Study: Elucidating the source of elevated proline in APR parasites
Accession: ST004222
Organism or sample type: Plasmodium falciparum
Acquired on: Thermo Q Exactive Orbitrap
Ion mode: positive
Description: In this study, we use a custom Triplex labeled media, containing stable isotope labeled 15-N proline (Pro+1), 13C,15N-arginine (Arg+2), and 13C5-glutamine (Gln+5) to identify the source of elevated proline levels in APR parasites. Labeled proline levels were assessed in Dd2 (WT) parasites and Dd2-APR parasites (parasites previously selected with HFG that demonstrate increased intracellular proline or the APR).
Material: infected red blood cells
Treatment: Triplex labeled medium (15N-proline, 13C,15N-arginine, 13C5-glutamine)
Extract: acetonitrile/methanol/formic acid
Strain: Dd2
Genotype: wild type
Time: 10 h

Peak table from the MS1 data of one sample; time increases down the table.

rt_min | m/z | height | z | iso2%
4.75 | 203.053 | 3.2e5 | - | -
4.75 | 211.144 | 2.1e5 | - | -
4.75 | 89.506 | 1.7e5 | - | -
4.75 | 198.112 | 1.3e5 | - | -
4.75 | 214.180 | 1.2e5 | - | -
4.76 | 136.270 | 6.0e5 | - | -
4.76 | 137.829 | 5.9e5 | - | -
4.76 | 228.196 | 5.8e5 | - | -
4.76 | 667.140 | 5.0e5 | - | -
4.76 | 170.027 | 2.4e5 | - | -
4.76 | 279.159 | 1.9e5 | - | -
4.76 | 720.553 | 1.7e5 | - | -
4.76 | 178.073 | 1.3e5 | - | -
4.76 | 670.144 | 1.2e5 | - | -
4.76 | 697.480 | 1.1e5 | - | -
4.76 | 137.827 | 5.2e5 | - | -
4.76 | 199.033 | 4.6e5 | - | -
4.76 | 692.523 | 3.5e5 | 1 | -
4.76 | 657.204 | 2.8e5 | 1 | -
4.76 | 74.352 | 1.3e5 | - | -
4.76 | 648.167 | 1.1e5 | - | -
4.76 | 171.007 | 1.1e5 | - | -
4.77 | 668.147 | 3.7e5 | - | -
4.77 | 273.084 | 2.7e5 | - | -
4.77 | 667.184 | 2.7e5 | 1 | -
4.77 | 104.107 | 2.5e5 | - | -
4.77 | 111.020 | 1.5e5 | - | -
4.77 | 167.071 | 1.4e5 | - | -
4.77 | 685.175 | 1.4e5 | - | -
4.77 | 192.139 | 1.3e5 | - | -
4.77 | 214.170 | 3.9e5 | - | -
4.77 | 690.507 | 3.3e5 | 1 | -
4.77 | 149.941 | 1.5e5 | - | -
4.77 | 109.101 | 1.5e5 | - | -
4.77 | 673.183 | 1.3e5 | - | -
4.77 | 158.048 | 1.1e5 | - | -
4.78 | 654.152 | 5.9e5 | 1 | -
4.78 | 752.216 | 5.3e5 | - | -
4.78 | 666.133 | 5.0e5 | - | -
4.78 | 214.121 | 2.6e5 | - | -
4.78 | 151.097 | 1.9e5 | - | -
4.78 | 213.983 | 1.7e5 | - | -
4.78 | 74.352 | 1.5e5 | - | -
4.78 | 158.021 | 1.4e5 | - | -
4.78 | 365.106 | 1.1e5 | - | -
4.78 | 653.158 | 5.9e5 | - | -
4.78 | 214.101 | 3.4e5 | - | -
4.78 | 647.697 | 2.1e5 | - | -
4.78 | 668.129 | 1.4e5 | - | -
4.78 | 112.062 | 1.3e5 | - | -
4.79 | 677.136 | 3.6e5 | - | -
4.79 | 212.074 | 3.5e5 | 2 | -
4.79 | 215.089 | 3.0e5 | - | -
4.79 | 174.954 | 2.8e5 | - | -
4.79 | 295.067 | 1.5e5 | - | -
4.79 | 690.132 | 1.1e5 | - | -
4.79 | 141.959 | 6.5e5 | - | -
4.79 | 154.990 | 5.2e5 | - | -
4.79 | 113.964 | 4.5e5 | - | -
4.79 | 142.996 | 3.1e5 | - | -
4.79 | 131.930 | 2.5e5 | - | -
4.79 | 753.219 | 2.3e5 | 1 | -
4.79 | 139.988 | 1.8e5 | - | -
4.79 | 133.086 | 1.4e5 | - | -
4.79 | 109.023 | 1.2e5 | - | -
4.80 | 631.163 | 3.1e5 | - | -
4.80 | 95.049 | 1.4e5 | - | -
4.80 | 672.141 | 1.9e5 | - | -
4.80 | 291.070 | 1.2e5 | - | -
4.81 | 697.212 | 5.0e5 | 1 | 43
4.81 | 137.031 | 2.4e5 | - | -
4.81 | 100.086 | 1.1e5 | - | -
4.82 | 210.059 | 2.6e5 | - | -
4.83 | 651.536 | 1.9e5 | 1 | -
4.83 | 214.101 | 3.6e5 | - | -
4.85 | 625.520 | 6.4e5 | 1 | -
4.85 | 616.230 | 1.1e5 | - | -
4.85 | 633.176 | 3.1e5 | - | -
4.85 | 195.102 | 1.6e5 | - | -
4.86 | 629.551 | 4.6e5 | 1 | -
4.86 | 158.081 | 1.3e5 | - | -
4.87 | 160.023 | 6.6e5 | - | -
4.87 | 142.004 | 3.8e5 | - | -
4.87 | 214.006 | 4.0e5 | - | -
4.87 | 73.065 | 1.2e5 | - | -
4.88 | 214.081 | 2.9e5 | - | -
4.88 | 95.049 | 1.6e5 | - | -
4.88 | 199.054 | 1.4e5 | - | -
4.88 | 198.177 | 1.3e5 | - | -
4.88 | 215.618 | 1.3e5 | - | -
4.89 | 214.172 | 4.0e5 | 1 | -
4.89 | 227.151 | 1.2e5 | - | -
4.89 | 198.259 | 1.1e5 | - | -
4.89 | 599.504 | 3.3e5 | 1 | -
4.89 | 219.048 | 1.1e5 | - | -
4.90 | 591.535 | 3.4e5 | - | -
4.91 | 214.127 | 1.7e5 | - | -
4.92 | 118.067 | 1.7e5 | - | -
4.92 | 100.050 | 1.4e5 | - | -
4.92 | 592.539 | 1.4e5 | - | -
